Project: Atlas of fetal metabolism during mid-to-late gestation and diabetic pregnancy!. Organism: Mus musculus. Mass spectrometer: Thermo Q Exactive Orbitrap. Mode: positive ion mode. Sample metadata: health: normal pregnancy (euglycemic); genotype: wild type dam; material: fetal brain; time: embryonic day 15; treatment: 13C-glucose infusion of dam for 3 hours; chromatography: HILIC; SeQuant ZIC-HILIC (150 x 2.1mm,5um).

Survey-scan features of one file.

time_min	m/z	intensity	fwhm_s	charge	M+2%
8.26	270.099	7.1e4	12	-	-
8.26	191.163	6.3e4	198	-	-
8.26	187.018	4.4e4	19	-	-
8.26	177.052	4.2e4	16	-	-
8.30	195.002	2.2e5	16	-	-
8.30	245.060	2.1e5	19	-	-
8.30	282.117	1.6e5	16	-	-
8.30	212.062	1.4e5	44	-	-
8.30	306.057	1.2e5	12	-	-
8.30	306.092	1.1e5	28	-	-
8.30	359.095	9.4e4	19	-	-
8.30	164.055	8.0e4	19	-	-
8.30	310.112	7.4e4	15	-	-
8.30	193.057	7.1e4	16	-	-
8.30	308.063	5.7e4	16	-	-
8.30	112.050	4.1e4	19	-	-
8.30	140.010	3.3e4	19	-	-
8.30	279.127	3.0e4	12	-	-
8.30	161.091	2.9e4	12	-	-
8.30	204.122	2.4e4	137	-	-
8.30	345.140	2.3e4	12	-	-
8.30	422.203	2.2e4	22	-	-
8.36	431.071	1.6e5	16	-	-
8.36	360.148	8.0e4	56	-	-
8.36	280.101	2.6e4	19	-	-
8.36	162.112	2.6e4	50	-	-
8.36	129.065	1.7e4	134	-	-
8.41	234.024	1.9e5	16	-	-
8.41	384.055	1.8e5	15	1	-
8.41	205.081	1.4e5	19	-	-
8.41	212.104	1.2e5	41	-	-
8.41	445.059	8.5e4	16	-	-
8.41	322.036	6.1e4	22	-	-
8.41	340.026	4.6e4	34	-	-
8.41	442.183	4.5e4	19	-	-
8.41	508.107	4.3e4	13	-	-
8.41	387.065	3.6e4	13	-	-
8.41	142.086	2.8e4	485	-	-
8.41	423.181	2.7e4	56	-	-
8.41	248.169	2.7e4	130	-	-
8.41	300.037	2.3e4	16	-	-
8.41	157.096	2.2e4	219	-	-
8.41	343.122	2.1e4	13	-	-
8.41	166.097	1.9e4	31	-	-
8.41	247.047	1.5e4	19	-	-
8.46	819.121	2.0e5	13	-	-
8.46	213.039	1.5e5	16	-	-
8.46	290.019	1.3e5	13	-	-
8.46	615.151	1.1e5	19	1	-
8.46	634.112	1.1e5	13	-	-
8.46	248.075	1.1e5	16	-	-
8.46	260.052	1.1e5	16	-	-
8.46	342.068	1.1e5	19	-	-
8.46	159.112	1.1e5	34	-	-
8.46	536.076	7.5e4	13	-	-
8.46	263.048	7.4e4	43	-	-
8.46	216.013	6.7e4	19	-	-
8.46	630.069	6.4e4	19	-	-
8.46	315.105	6.1e4	16	-	-
8.46	249.079	4.4e4	16	-	-
8.46	172.071	4.4e4	25	-	-
8.46	195.016	4.3e4	19	-	-
8.46	821.126	4.0e4	13	-	-
8.46	276.083	2.9e4	13	-	-
8.46	631.132	2.6e4	16	-	-
8.46	483.043	2.6e4	13	-	-
8.46	630.129	2.6e4	13	-	-
8.46	332.155	2.5e4	16	-	-
8.46	317.064	2.3e4	13	-	-
8.46	257.168	1.5e4	25	-	-
8.46	244.189	1.3e4	13	-	-
8.51	212.126	1.8e5	41	-	-
8.51	180.086	1.0e5	22	-	-
8.51	212.007	1.0e5	13	-	-
8.51	212.012	9.9e4	47	-	-
8.51	564.096	9.2e4	13	-	-
8.51	450.017	7.5e4	16	-	-
8.51	614.106	7.3e4	19	1	-
8.51	250.082	5.3e4	16	-	-
8.51	613.102	5.0e4	19	-	-
8.51	422.034	5.0e4	19	-	-
8.51	255.063	4.6e4	22	-	-
8.51	280.262	4.1e4	13	-	-
8.51	138.054	4.1e4	22	-	-
8.51	347.166	4.0e4	16	-	-
8.51	168.028	3.4e4	15	-	-
8.51	257.041	2.6e4	12	-	-
8.51	168.065	2.5e4	50	-	-
8.51	192.002	2.3e4	19	-	-
8.51	192.060	2.1e4	12	-	-
8.57	212.086	1.7e5	134	-	-
8.57	146.026	1.6e5	25	1	-
8.57	262.102	1.3e5	31	-	-
8.57	491.030	8.3e4	19	1	-
8.57	780.088	7.4e4	12	-	-
8.57	184.009	7.3e4	41	-	-
8.57	348.068	6.9e4	28	-	-
8.57	639.122	6.1e4	19	-	-
8.57	148.033	5.3e4	22	-	-
8.57	432.048	4.6e4	22	-	-
